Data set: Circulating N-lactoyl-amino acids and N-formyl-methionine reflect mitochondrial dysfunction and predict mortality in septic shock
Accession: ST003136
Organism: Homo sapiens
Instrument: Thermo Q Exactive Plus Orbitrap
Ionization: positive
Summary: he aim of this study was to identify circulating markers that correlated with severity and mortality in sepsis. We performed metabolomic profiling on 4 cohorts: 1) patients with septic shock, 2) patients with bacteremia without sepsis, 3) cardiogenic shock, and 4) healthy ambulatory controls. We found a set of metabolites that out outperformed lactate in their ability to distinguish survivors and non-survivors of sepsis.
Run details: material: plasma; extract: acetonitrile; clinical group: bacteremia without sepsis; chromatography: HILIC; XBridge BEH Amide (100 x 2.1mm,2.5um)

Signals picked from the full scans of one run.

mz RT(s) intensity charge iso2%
74.096 87 1.5e6 - -
183.102 87 1.0e6 - -
185.115 87 1.0e6 - -
149.060 87 5.8e5 - -
111.092 87 2.5e5 - -
299.258 87 1.8e5 - -
165.091 87 1.6e5 - -
149.071 88 1.5e6 - -
172.133 88 1.2e6 - -
168.102 88 1.2e6 - -
299.139 88 1.2e6 - -
180.048 88 1.1e6 - -
80.049 88 8.8e5 - -
136.076 88 8.6e5 - -
583.255 88 7.6e5 - -
131.107 88 7.3e5 - -
360.101 88 7.2e5 - -
181.086 88 6.5e5 - -
150.091 88 6.0e5 - -
858.600 88 5.8e5 1 -
142.123 88 5.0e5 - -
191.164 88 4.3e5 - -
587.276 88 4.2e5 - -
171.149 88 3.7e5 - -
130.086 88 3.3e5 - -
136.022 88 3.0e5 - -
155.143 88 2.5e5 - -
122.096 88 2.3e5 - -
166.086 88 2.1e5 - -
120.081 88 2.1e5 - -
209.154 88 1.4e5 - -
830.568 89 1.4e6 1 -
790.574 89 1.3e6 1 -
149.117 89 8.7e5 - -
87.173 89 7.2e5 - -
816.589 89 5.4e5 1 -
846.636 89 5.1e5 1 -
404.175 89 4.9e5 - -
872.652 89 4.7e5 - -
856.585 89 4.6e5 1 -
874.666 89 4.2e5 1 -
860.615 89 3.0e5 - -
844.620 89 2.7e5 - -
862.631 89 2.5e5 - -
227.164 89 1.9e5 - -
900.684 89 1.8e5 - -
89.841 90 1.3e6 - -
89.617 90 1.2e6 - -
87.285 90 1.2e6 - -
848.652 90 9.7e5 1 -
804.553 90 9.4e5 1 -
88.288 90 8.0e5 - -
89.728 90 5.5e5 - -
764.558 90 5.0e5 - -
84.507 90 4.9e5 - -
251.185 90 4.1e5 - -
85.173 90 3.9e5 - -
88.399 90 3.9e5 - -
325.248 90 3.3e5 - -
92.731 90 2.7e5 - -
156.138 90 2.7e5 - -
778.574 90 1.7e5 - -
93.070 91 1.5e6 - -
87.509 91 1.5e6 - -
361.201 91 1.2e6 1 -
86.949 91 1.0e6 - -
90.176 91 8.1e5 - -
750.544 91 7.2e5 1 -
850.668 91 7.0e5 1 -
796.583 91 7.0e5 1 -
876.682 91 6.5e5 1 -
89.952 91 6.3e5 - -
752.558 91 5.6e5 1 -
798.597 91 5.5e5 1 -
176.143 91 5.5e5 - -
86.726 91 5.2e5 - -
432.204 91 4.7e5 - -
778.537 91 4.2e5 - -
878.698 91 4.2e5 - -
194.154 91 4.2e5 - -
90.289 91 3.6e5 - -
748.526 91 3.5e5 1 -
740.558 91 3.0e5 - -
343.190 91 2.8e5 - -
87.621 91 2.7e5 - -
88.512 91 2.3e5 - -
90.400 91 2.2e5 - -
183.138 91 2.1e5 - -
82.506 91 1.9e5 - -
776.558 91 1.8e5 - -
195.639 91 1.8e5 - -
902.697 91 1.6e5 - -
754.538 93 9.8e5 1 -
724.527 93 7.2e5 1 -
716.559 93 6.6e5 1 -
84.060 93 6.5e5 - -
98.984 93 6.0e5 - -
766.538 93 5.9e5 1 -
770.567 93 5.8e5 1 -
189.639 93 4.7e5 - -
